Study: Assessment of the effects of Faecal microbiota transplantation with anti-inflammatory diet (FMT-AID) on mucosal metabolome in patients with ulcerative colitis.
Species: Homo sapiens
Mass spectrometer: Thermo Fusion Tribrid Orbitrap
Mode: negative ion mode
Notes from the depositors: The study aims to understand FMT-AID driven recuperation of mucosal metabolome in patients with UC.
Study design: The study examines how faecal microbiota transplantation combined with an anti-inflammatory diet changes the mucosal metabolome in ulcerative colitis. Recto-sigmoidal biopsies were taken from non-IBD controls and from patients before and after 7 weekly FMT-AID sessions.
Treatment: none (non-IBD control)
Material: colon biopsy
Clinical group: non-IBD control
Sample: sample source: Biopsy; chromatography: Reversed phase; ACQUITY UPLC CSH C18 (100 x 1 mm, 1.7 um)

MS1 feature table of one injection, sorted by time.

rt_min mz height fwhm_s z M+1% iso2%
4.30 373.1730 9.1e3 18 - - -
4.30 377.0411 8.9e3 18 - - -
4.30 497.5690 8.6e3 18 - - -
4.33 216.0514 8.0e4 29 - - -
4.33 261.0552 3.3e4 14 - - -
4.33 355.1247 3.2e4 9 - - -
4.33 426.0690 3.2e4 13 - - -
4.33 381.0360 2.8e4 13 - - -
4.33 200.0564 2.6e4 23 - - -
4.33 360.0716 2.2e4 16 - - -
4.33 146.0458 2.1e4 139 - - -
4.33 372.1149 2.0e4 7 - - -
4.33 574.1309 1.7e4 16 - - -
4.33 345.0960 1.5e4 7 - - -
4.33 187.0612 1.3e4 18 - - -
4.33 376.9817 1.3e4 11 - - -
4.33 161.0818 1.3e4 18 - - -
4.33 198.0772 9.7e3 20 - - -
4.33 305.0183 9.0e3 16 - - -
4.33 132.0301 8.4e3 18 - - -
4.33 221.0820 8.2e3 34 - - -
4.33 112.0515 8.2e3 51 - - -
4.33 169.0506 8.2e3 52 - - -
4.33 230.0671 5.9e3 9 - - -
4.36 245.1144 8.2e4 9 - - -
4.36 362.0173 7.2e4 11 - - -
4.36 351.0560 6.4e4 13 - - -
4.36 312.0025 3.6e4 14 - - -
4.36 213.1245 3.2e4 18 - - -
4.36 480.0299 3.2e4 11 - - -
4.36 220.0072 2.7e4 7 - - -
4.36 430.0046 2.2e4 14 - - -
4.36 542.0609 2.1e4 9 - - -
4.36 404.9822 2.1e4 13 - - -
4.36 318.0101 2.0e4 7 - - -
4.36 368.0341 2.0e4 11 - - -
4.36 265.0043 1.9e4 11 - - -
4.36 249.0494 1.9e4 9 - - -
4.36 192.0336 1.7e4 18 - - -
4.36 358.9767 1.4e4 11 - - -
4.36 194.9274 1.4e4 21 - - -
4.36 320.0520 1.4e4 53 - - -
4.36 313.9980 1.4e4 11 - - -
4.36 219.0510 1.3e4 13 - - -
4.36 214.0721 1.3e4 25 - - -
4.36 418.0973 1.3e4 46 - - -
4.36 413.1034 1.2e4 7 - - -
4.36 274.1411 1.1e4 7 - - -
4.36 496.0554 1.1e4 7 - - -
4.36 85.0293 1.1e4 194 - - -
4.36 479.1899 9.9e3 11 - - -
4.36 382.1007 9.2e3 21 - - -
4.36 419.0434 8.7e3 9 - - -
4.36 413.0266 7.4e3 9 - - -
4.36 414.1996 6.8e3 9 - - -
4.36 220.0286 6.1e3 7 - - -
4.39 428.0678 9.1e4 9 1 13 -
4.39 593.1470 8.2e4 7 1 31 -
4.39 354.9998 7.2e4 13 1 17 -
4.39 158.0458 6.8e4 23 - - -
4.39 300.0467 6.5e4 11 - - -
4.39 263.9971 4.9e4 9 - - -
4.39 435.1259 3.5e4 9 - - -
4.39 431.0761 3.4e4 9 - - -
4.39 445.1200 3.1e4 7 - - -
4.39 114.0559 3.0e4 23 - - -
4.39 310.0022 2.9e4 11 - - -
4.39 246.9943 2.6e4 9 - - -
4.39 351.0053 2.2e4 7 - - -
4.39 352.9841 2.2e4 11 - - -
4.39 278.0522 2.2e4 11 - - -
4.39 147.0451 1.6e4 9 - - -
4.39 346.0641 1.4e4 7 - - -
4.39 166.9985 1.2e4 53 - - -
4.39 353.0205 1.2e4 9 - - -
4.39 238.9129 1.2e4 39 - - -
4.39 423.9876 1.1e4 9 - - -
4.39 173.0455 1.1e4 34 - - -
4.39 155.0349 9.7e3 66 - - -
4.39 260.0598 9.5e3 7 - - -
4.39 306.9989 9.4e3 7 - - -
4.39 196.0615 9.2e3 61 - - -
4.39 489.5715 8.1e3 41 - - -
4.42 114.9339 6.1e4 462 - - -
4.42 437.5826 3.8e4 7 - - -
4.42 281.0781 2.9e4 7 - - -
4.42 360.9563 2.1e4 13 - - -
4.42 376.1186 2.0e4 7 - - -
4.42 422.9873 1.6e4 13 - - -
4.42 218.0129 1.4e4 27 - - -
4.42 355.1989 9.9e3 7 - - -
4.42 232.9446 7.6e3 25 - - -
4.45 190.0179 8.1e4 37 - - -
4.45 359.0960 5.7e4 9 - - -
4.45 342.1057 4.5e4 11 - - -
4.45 639.1187 4.1e4 7 - - -
4.45 364.1251 3.6e4 13 - - -
4.45 445.5801 3.4e4 9 2 32 -
4.45 332.0770 3.0e4 9 - - -
4.45 609.1082 2.9e4 9 - - -
4.45 202.1085 2.3e4 30 - - -
4.45 235.0726 2.1e4 7 - - -
4.45 655.1139 2.1e4 7 - - -
4.45 300.1818 2.0e4 7 - - -
4.45 316.1516 1.9e4 14 - - -
4.45 374.1571 1.7e4 14 - - -
4.45 364.0877 1.5e4 14 - - -
4.45 561.1693 1.3e4 7 - - -
4.45 156.8947 1.0e4 100 - - -
4.45 573.1189 9.9e3 7 - - -
4.45 211.1089 9.2e3 9 - - -
4.48 422.0261 1.1e5 7 - - -
4.48 405.0360 9.1e4 7 - - -
4.48 263.0093 5.3e4 291 - - -
4.48 395.0071 4.3e4 7 - - -
4.48 217.1194 3.0e4 16 - - -
4.48 170.0458 2.9e4 29 - - -
4.48 327.0948 2.7e4 9 - - -
4.48 244.1304 2.1e4 20 - - -
4.48 462.0670 1.4e4 142 - - -
4.48 212.0565 8.0e3 73 - - -
4.48 139.0399 7.6e3 32 - - -
4.51 97.0657 6.6e4 9 - - -
4.51 366.1309 4.5e4 9 - - -
4.51 227.0538 3.7e4 7 - - -
4.51 673.0797 2.9e4 39 - - -
4.51 160.0695 1.9e4 11 - - -
4.51 365.1468 1.3e4 7 - - -
4.51 89.0153 1.3e4 14 - - -
4.51 101.9407 1.2e4 165 - - -
4.51 409.1368 9.3e3 7 - - -
4.51 274.0571 8.4e3 11 - - -
4.54 470.2258 3.4e4 11 - - -
4.54 376.0666 3.0e4 61 - - -
4.54 165.0418 2.9e4 9 - - -
4.54 126.0559 1.9e4 14 - - -
4.54 476.0934 1.9e4 25 - - -
4.54 163.9413 8.5e3 46 - - -
4.57 131.0348 1.0e5 11 - - -
4.57 294.0846 8.3e4 9 - - -
4.57 304.0788 7.8e4 9 - - -
4.57 277.0598 5.9e4 9 - - -
4.57 246.0984 4.6e4 9 - - -
4.57 241.0831 4.6e4 9 - - -
4.57 149.0243 3.1e4 245 - - -
4.57 406.0911 3.0e4 46 - - -
4.57 279.0569 2.0e4 9 - - -
4.57 266.1010 1.9e4 13 - - -
4.57 167.0349 1.9e4 14 - - -
4.57 219.0776 1.7e4 12 - - -
4.57 248.0788 1.5e4 9 - - -
4.57 259.1301 1.5e4 7 - - -
4.57 590.1256 9.7e3 18 - - -
4.57 160.0437 8.9e3 14 - - -
4.57 272.0213 8.5e3 11 - - -
4.57 229.0120 6.7e3 20 - - -
4.60 164.0352 8.1e4 9 - - -
4.60 271.0574 2.5e4 7 - - -
4.60 301.1520 1.7e4 11 - - -
4.60 388.1728 1.7e4 16 - - -
4.60 266.1037 1.3e4 21 - - -
4.60 297.0843 1.1e4 7 - - -
4.60 221.0820 8.0e3 53 - - -
4.60 628.0564 6.9e3 14 - - -
4.63 424.0922 5.7e4 12 1 23 -
4.63 205.0718 2.8e4 279 - - -
4.63 362.1014 2.5e4 11 - - -
4.63 425.0417 2.3e4 11 - - -
4.63 462.0997 2.2e4 11 - - -
4.63 456.0826 1.7e4 9 - - -
4.63 423.0019 1.6e4 50 - - -
4.63 446.0737 1.6e4 14 - - -
4.63 88.0039 1.2e4 419 - - -
4.63 219.0875 7.6e3 11 - - -
4.63 147.0450 6.8e3 7 - - -
4.66 299.0635 8.4e4 9 - - -
4.66 595.1425 5.0e4 7 - - -
4.66 293.1145 4.5e4 9 - - -
4.66 90.9936 3.8e4 18 - - -
4.66 224.0565 3.3e4 30 - - -
4.66 278.1035 2.7e4 11 - - -
4.66 611.1365 1.9e4 14 - - -
4.66 426.0504 1.8e4 11 - - -
4.66 258.1461 1.8e4 14 - - -
4.66 389.1204 1.7e4 9 - - -
4.66 579.0274 1.3e4 299 - - -
4.66 132.0301 7.9e3 11 - - -
4.66 213.8877 6.6e3 14 - - -
4.69 225.0881 7.4e4 9 - - -
4.69 309.1130 5.3e4 48 - - -
4.69 174.0230 4.7e4 12 - - -
4.69 201.1245 3.2e4 12 - - -
4.69 146.9232 2.4e4 20 - - -
4.69 345.1782 2.0e4 11 - - -
4.69 323.1251 1.9e4 11 - - -
4.69 365.8838 1.4e4 190 - - -
4.69 226.9276 1.1e4 206 - - -
4.69 113.0606 9.2e3 77 - - -
4.69 112.9876 8.7e3 9 - - -
4.69 202.0721 8.1e3 11 - - -
